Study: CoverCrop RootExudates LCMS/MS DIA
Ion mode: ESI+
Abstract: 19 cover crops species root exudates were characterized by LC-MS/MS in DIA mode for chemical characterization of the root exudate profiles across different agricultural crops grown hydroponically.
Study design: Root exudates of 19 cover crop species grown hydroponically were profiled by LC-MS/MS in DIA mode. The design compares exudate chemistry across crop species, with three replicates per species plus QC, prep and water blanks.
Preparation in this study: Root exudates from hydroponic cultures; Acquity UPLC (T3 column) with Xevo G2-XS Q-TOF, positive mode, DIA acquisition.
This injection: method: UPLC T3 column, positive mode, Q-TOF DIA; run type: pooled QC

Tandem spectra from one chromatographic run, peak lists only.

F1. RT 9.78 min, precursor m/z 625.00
over 50%: 383.2043. 15 to 50%: 84.9603; 98.9619; 201.0467; 228.2327; 279.0943; 319.2245; 384.2081; 413.2525. 4 to 15%: 69.9928; 95.0866; 100.0763; 100.9588; 124.0875; 124.9649; 133.0865; 177.1136; 229.1413; 229.2351; 277.2161; 280.0977; 301.0764; 321.2404; 327.1420; 333.2036; 337.2345; 371.1596; 412.2418; 427.2088; 434.2532; 515.2650; 539.2844; 601.3013.

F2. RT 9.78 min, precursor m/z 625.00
over 50%: 84.9596; 201.0472; 279.0933; 383.2041; 413.2506. 15 to 50%: 98.9618; 100.0760; 124.0870; 133.0864; 228.2326; 229.1419; 301.0762; 319.2237; 321.2397; 384.2079; 412.2416; 434.2559; 515.2617. 4 to 15%: 69.9935; 91.0548; 95.0863; 100.9571; 124.9647; 177.1134; 277.2151; 280.0966; 312.3632; 333.2031; 335.2191; 371.1603; 412.7452; 414.2540; 427.2103; 434.7562; 539.2857; 623.3075.

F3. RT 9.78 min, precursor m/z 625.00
over 50%: 84.9599; 98.9616; 100.0767; 201.0465; 279.0941; 319.2252; 383.2034; 413.2508. 15 to 50%: 69.9945; 91.0545; 100.9567; 124.0883; 124.9639; 133.0868; 227.2004; 228.2330; 229.1423; 277.2156; 280.0978; 301.0761; 321.2410; 333.2029; 337.2347; 371.1626; 399.1783; 412.2420; 412.7442; 414.2555; 427.2088; 434.2555; 434.7579; 456.2675; 515.2637; 601.2975. 4 to 15%: 335.2213.

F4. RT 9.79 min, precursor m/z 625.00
over 50%: 84.9602; 98.9616; 100.0758; 201.0470; 279.0947; 319.2249; 383.2026; 413.2506; 434.2557. 15 to 50%: 69.9942; 95.0856; 100.9565; 124.0876; 124.9646; 133.0864; 227.2015; 228.2330; 229.1413; 280.0987; 301.0754; 320.2291; 321.2403; 337.2353; 353.2104; 371.1633; 399.1816; 412.2422; 414.2549; 427.2083; 434.7581; 435.2548; 456.2690; 456.7713; 515.2667; 623.3073. 4 to 15%: 335.2204.

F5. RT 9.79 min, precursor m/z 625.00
over 50%: 84.9602; 98.9616; 201.0475; 279.0945; 319.2239; 413.2507; 434.2553. 15 to 50%: 69.9936; 95.0865; 100.0766; 100.9579; 124.0876; 124.9655; 133.0847; 229.1413; 280.0974; 301.0752; 321.2393; 337.2330; 353.2101; 371.1649; 383.2047; 399.1797; 412.2419; 414.2538; 427.2088; 434.7593; 456.2683; 456.7683; 515.2634; 623.3041. 4 to 15%: 91.0549; 227.2009; 320.2288; 333.2029; 335.2188.

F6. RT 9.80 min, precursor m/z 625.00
over 50%: 84.9598; 98.9614; 100.0758; 201.0467; 279.0939; 319.2241; 413.2515; 434.2552; 456.2687. 15 to 50%: 69.9939; 91.0548; 95.0855; 100.9574; 124.0878; 124.9646; 229.1431; 280.0997; 301.0760; 321.2391; 337.2343; 340.3937; 353.2082; 371.1646; 383.2049; 399.1790; 414.2554; 427.2101; 434.7566; 456.7707; 478.2832; 515.2642; 623.3062. 4 to 15%: 277.2168; 320.2271; 412.2440; 516.2658.

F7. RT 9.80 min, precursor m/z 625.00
over 50%: 84.9600; 98.9614; 201.0466; 279.0933; 319.2240; 321.2393; 413.2515; 434.2558; 456.2688. 15 to 50%: 69.9945; 91.0551; 95.0862; 100.0756; 100.9565; 124.0879; 124.9639; 227.2009; 229.1412; 283.1700; 301.0746; 320.2291; 337.2355; 340.3949; 353.2102; 371.1614; 383.2029; 399.1784; 434.7587; 456.7701; 478.2811; 478.7849; 515.2608; 539.2843; 623.3043. 4 to 15%: 427.2098; 457.2733.

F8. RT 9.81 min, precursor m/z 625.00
over 50%: 84.9600; 98.9617; 100.0755; 201.0466; 279.0943; 319.2250; 456.2680; 478.2834. 15 to 50%: 69.9944; 91.0542; 95.0862; 100.9567; 124.0866; 124.9650; 229.1424; 280.0963; 301.0757; 320.2279; 321.2396; 340.3945; 353.2099; 371.1617; 383.2029; 399.1790; 411.0937; 413.2497; 427.2093; 434.2551; 456.7701; 478.7822; 515.2617; 623.3037. 4 to 15%: 283.1690; 333.2050; 337.2354; 457.2678.

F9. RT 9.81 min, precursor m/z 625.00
over 50%: 84.9601; 98.9620; 100.0755; 201.0466; 279.0940; 319.2253; 321.2404; 399.1781; 456.2674; 478.2819. 15 to 50%: 69.9940; 91.0549; 100.9580; 124.0873; 124.9658; 229.1409; 280.0978; 301.0760; 320.2275; 333.2054; 335.2198; 340.3947; 353.2095; 371.1615; 383.2029; 411.0934; 413.2505; 434.2550; 456.7704; 457.2735; 478.7837; 500.2953; 515.2639; 623.3051. 4 to 15%: 337.2361; 427.2096.

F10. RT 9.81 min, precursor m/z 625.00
over 50%: 84.9600; 98.9620; 100.0760; 201.0473; 279.0938; 319.2252; 321.2394; 399.1789; 411.0939; 478.2831. 15 to 50%: 69.9940; 95.0862; 98.9854; 100.9578; 124.0877; 124.9646; 229.1421; 280.0982; 301.0769; 337.2354; 353.2090; 371.1625; 383.2062; 393.1617; 412.0951; 427.2118; 456.2702; 456.7708; 457.2766; 478.7849; 500.2953; 500.7969; 515.2631; 623.3039. 4 to 15%: 91.0545; 413.0903.

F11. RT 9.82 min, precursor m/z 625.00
over 50%: 84.9602; 98.9611; 201.0470; 279.0939; 319.2248; 411.0942. 15 to 50%: 69.9942; 100.0760; 100.9576; 124.0872; 124.9646; 229.1429; 280.0980; 281.0536; 301.0760; 321.2390; 399.1802; 412.0935; 413.0902; 456.2686; 457.2769; 478.2820; 478.7850; 500.2962; 515.2631. 4 to 15%: 91.0549; 95.0865; 207.0327; 320.2270; 335.2197; 337.2367; 353.2065; 371.1620; 383.2057; 500.7933; 522.3055.

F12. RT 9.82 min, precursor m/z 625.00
over 50%: 411.0935. 15 to 50%: 84.9601; 98.9617; 100.0758; 124.0874; 201.0467; 279.0940; 281.0513; 301.0762; 319.2239; 321.2406; 399.1801; 412.0950; 413.0913; 457.2777; 500.2958; 515.2613. 4 to 15%: 69.9938; 95.0864; 100.9572; 124.9642; 207.0330; 227.2012; 229.1422; 280.0972; 335.2188; 371.1586; 383.2031; 456.2684; 458.2819; 478.2809; 478.7854; 500.7948; 516.2657; 522.3065; 571.3454.

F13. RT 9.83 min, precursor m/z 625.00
over 50%: 411.0941. 15 to 50%: 84.9600; 98.9618; 100.0758; 201.0473; 279.0942; 281.0522; 319.2251; 412.0949; 413.0924; 457.2776. 4 to 15%: 69.9938; 100.9571; 124.0876; 124.9645; 133.0146; 207.0321; 227.2012; 229.1415; 267.0010; 282.0528; 301.0759; 321.2398; 337.2346; 371.1635; 399.1786; 414.0941; 458.2814; 478.2805; 479.2599; 500.2954; 515.2624; 522.3073; 544.3198; 571.3441.

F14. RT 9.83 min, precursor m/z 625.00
over 50%: 411.0941. 15 to 50%: 84.9602; 98.9621; 201.0469; 279.0941; 281.0521; 319.2251; 412.0946; 413.0929; 457.2775. 4 to 15%: 69.9947; 100.0762; 100.9565; 124.0869; 124.9649; 133.0143; 191.0027; 207.0322; 227.2005; 229.1417; 266.9999; 301.0748; 321.2393; 371.1612; 399.1796; 414.0921; 458.2809; 500.2937; 515.2635; 522.3080; 571.3452.

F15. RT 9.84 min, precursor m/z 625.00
over 50%: 411.0935. 15 to 50%: 84.9599; 201.0468; 279.0933; 281.0513; 412.0942; 413.0918; 457.2770. 4 to 15%: 69.9943; 98.9620; 100.0763; 100.9576; 124.0866; 124.9654; 133.0142; 191.0018; 207.0322; 227.2007; 229.1436; 265.0207; 267.0004; 282.0523; 301.0760; 319.2245; 321.2398; 371.1641; 399.1800; 414.0927; 458.2828; 515.2607.

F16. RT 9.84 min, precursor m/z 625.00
over 50%: 411.0937. 15 to 50%: 201.0466; 281.0521; 412.0949; 413.0923; 457.2773. 4 to 15%: 84.9598; 98.9617; 100.0758; 100.9585; 124.0878; 133.0134; 172.1698; 191.0030; 207.0325; 265.0210; 267.0001; 279.0936; 301.0752; 319.2241; 321.2402; 414.0919; 427.0605; 458.2796; 515.2626.

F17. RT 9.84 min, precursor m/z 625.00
over 50%: 411.0941. 15 to 50%: 281.0518; 412.0949; 413.0924; 457.2770. 4 to 15%: 84.9601; 98.9622; 100.0762; 100.9578; 124.0868; 133.0141; 172.1703; 191.0027; 201.0467; 207.0329; 265.0205; 267.0007; 279.0942; 282.0519; 301.0759; 319.2251; 321.2394; 414.0933; 458.2819; 515.2632.

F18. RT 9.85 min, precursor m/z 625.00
over 50%: 411.0942. 15 to 50%: 201.0468; 279.0946; 281.0518; 412.0955; 413.0929; 457.2777. 4 to 15%: 84.9601; 98.9621; 100.0758; 100.9578; 124.0878; 133.0145; 172.1702; 191.0019; 207.0327; 266.9999; 282.0532; 301.0759; 319.2245; 321.2401; 361.1920; 414.0937; 427.0605; 458.2809; 515.2628; 615.3709.

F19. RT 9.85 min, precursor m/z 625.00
over 50%: 411.0938. 15 to 50%: 201.0467; 279.0934; 281.0519; 412.0953; 413.0930; 457.2780. 4 to 15%: 84.9603; 98.9621; 100.0760; 100.9569; 124.0875; 124.9655; 172.1696; 207.0331; 254.2487; 267.0015; 282.0515; 301.0750; 319.2241; 321.2401; 361.1909; 414.0927; 427.0605; 515.2625; 615.3712.

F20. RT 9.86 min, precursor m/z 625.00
over 50%: 411.0938. 15 to 50%: 84.9601; 98.9618; 201.0473; 279.0938; 281.0524; 319.2243; 412.0944; 413.0923. 4 to 15%: 69.9950; 100.0763; 100.9579; 124.0862; 124.9647; 133.0145; 172.1698; 207.0320; 229.1418; 254.2484; 265.0213; 267.0004; 282.0531; 301.0767; 321.2403; 361.1910; 414.0917; 457.2774; 501.3055; 515.2617; 615.3707.

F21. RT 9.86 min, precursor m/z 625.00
over 50%: 411.0939. 15 to 50%: 84.9605; 98.9615; 201.0473; 279.0936; 281.0510; 319.2242; 412.0944; 413.0927. 4 to 15%: 69.9940; 100.0762; 100.9573; 124.0873; 124.9650; 172.1699; 207.0329; 227.2014; 229.1410; 254.2480; 265.0193; 266.9997; 282.0517; 301.0764; 321.2396; 361.1920; 414.0905; 457.2787; 501.3039; 515.2618; 615.3723.

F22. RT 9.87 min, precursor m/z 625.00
over 50%: 411.0934. 15 to 50%: 84.9600; 98.9612; 201.0468; 279.0938; 281.0511; 319.2244; 412.0950; 413.0915; 501.3034. 4 to 15%: 69.9940; 100.0761; 100.9580; 124.0861; 124.9653; 133.0127; 172.1694; 191.0014; 207.0322; 227.2014; 229.1414; 254.2484; 265.0206; 266.9999; 282.0511; 301.0753; 321.2405; 361.1913; 371.1617; 414.0923; 457.2762; 502.3077; 515.2625; 615.3692.

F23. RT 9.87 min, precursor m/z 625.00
over 50%: 411.0940. 15 to 50%: 84.9599; 98.9618; 100.0757; 201.0469; 279.0940; 319.2245; 412.0943; 413.0918; 501.3037. 4 to 15%: 69.9930; 91.0546; 95.0861; 100.9569; 124.0874; 124.9651; 172.1687; 207.0336; 227.2011; 229.1435; 267.0000; 281.0511; 282.0524; 283.2245; 301.0762; 320.2263; 321.2400; 335.2175; 355.2459; 371.1631; 372.3651; 414.0932; 502.3076; 515.2629; 615.3721.

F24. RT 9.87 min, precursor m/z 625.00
over 50%: 411.0941; 501.3038. 15 to 50%: 84.9603; 98.9621; 100.0762; 201.0471; 227.2021; 279.0944; 301.0772; 319.2246; 321.2403; 412.0951; 413.0927; 502.3078. 4 to 15%: 69.9934; 91.0541; 95.0865; 100.9577; 124.0868; 124.9653; 172.1700; 207.0331; 229.1422; 267.0014; 280.0986; 281.0518; 283.2278; 320.2289; 333.2031; 335.2214; 337.2351; 355.2469; 371.1624; 414.0917; 515.2643; 615.3709.

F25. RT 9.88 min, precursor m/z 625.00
over 50%: 319.2245; 411.0938; 501.3032. 15 to 50%: 84.9601; 98.9623; 100.0759; 100.9577; 124.0876; 201.0467; 227.2012; 279.0940; 301.0758; 321.2396; 355.2453; 412.0942; 413.0920; 502.3063. 4 to 15%: 69.9942; 91.0544; 95.0489; 95.0852; 124.9650; 148.0870; 207.0328; 229.1401; 280.0975; 281.0514; 283.2264; 320.2292; 335.2199; 337.2343; 356.2495; 371.1653; 515.2642; 516.4453; 615.3712.

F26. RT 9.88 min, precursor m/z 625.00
over 50%: 84.9599; 201.0465; 279.0939; 319.2241; 501.3037. 15 to 50%: 98.9616; 100.0755; 100.9577; 124.0875; 124.9653; 227.2005; 301.0761; 321.2399; 355.2458; 411.0934; 412.0945; 502.3083. 4 to 15%: 69.9937; 91.0548; 95.0870; 98.9858; 207.0338; 229.1414; 280.0986; 283.2240; 320.2267; 333.2046; 335.2187; 337.2346; 371.1642; 413.0932; 498.4309; 515.2658; 516.4423; 545.3315; 615.3722.

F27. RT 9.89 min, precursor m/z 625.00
over 50%: 84.9601; 98.9618; 201.0463; 279.0935; 319.2237; 501.3037. 15 to 50%: 69.9938; 100.0760; 100.9575; 124.0870; 124.9650; 227.2009; 229.1420; 301.0758; 321.2395; 355.2450; 411.0933; 502.3081; 516.4430; 545.3283. 4 to 15%: 91.0547; 95.0853; 109.1010; 202.0494; 280.0963; 283.2237; 320.2279; 333.2047; 337.2336; 351.2048; 371.1623; 412.0944; 413.2506; 498.4306; 515.2606; 546.3329.

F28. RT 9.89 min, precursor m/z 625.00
over 50%: 84.9598; 98.9620; 100.0757; 201.0473; 279.0934; 319.2250; 501.3050; 545.3314. 15 to 50%: 69.9936; 91.0547; 95.0858; 100.9571; 124.0865; 124.9642; 227.2018; 229.1418; 280.0974; 283.2257; 301.0760; 320.2271; 321.2393; 355.2454; 371.1633; 411.0934; 502.3079; 516.4420. 4 to 15%: 98.9851; 107.0849; 109.1024; 140.0701; 333.2040; 335.2205; 337.2344; 498.4314; 515.2646; 546.3333.

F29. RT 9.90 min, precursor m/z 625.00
over 50%: 84.9601; 98.9615; 201.0466; 279.0943; 319.2241; 501.3051; 545.3301. 15 to 50%: 69.9943; 95.0868; 100.0761; 100.9578; 124.0878; 124.9650; 227.2010; 229.1404; 280.0975; 283.2251; 301.0760; 320.2288; 321.2387; 355.2455; 371.1648; 516.4397; 546.3339. 4 to 15%: 91.0537; 95.0500; 105.0705; 327.2503; 333.2037; 335.2191; 337.2336; 413.2528; 415.3042; 429.2845; 498.4335; 502.3076.

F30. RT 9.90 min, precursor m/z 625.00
over 50%: 84.9600; 98.9622; 201.0471; 279.0935; 319.2237; 545.3298. 15 to 50%: 69.9941; 100.0760; 100.9568; 124.0872; 124.9646; 227.2003; 229.1419; 283.2259; 301.0764; 320.2281; 321.2398; 355.2457; 371.1643; 399.2718; 501.3032; 546.3345. 4 to 15%: 70.9914; 81.0702; 91.0543; 95.0859; 98.9858; 126.9614; 280.0982; 327.2507; 333.2007; 335.2168; 337.2339; 413.2541; 516.4439; 567.3134.
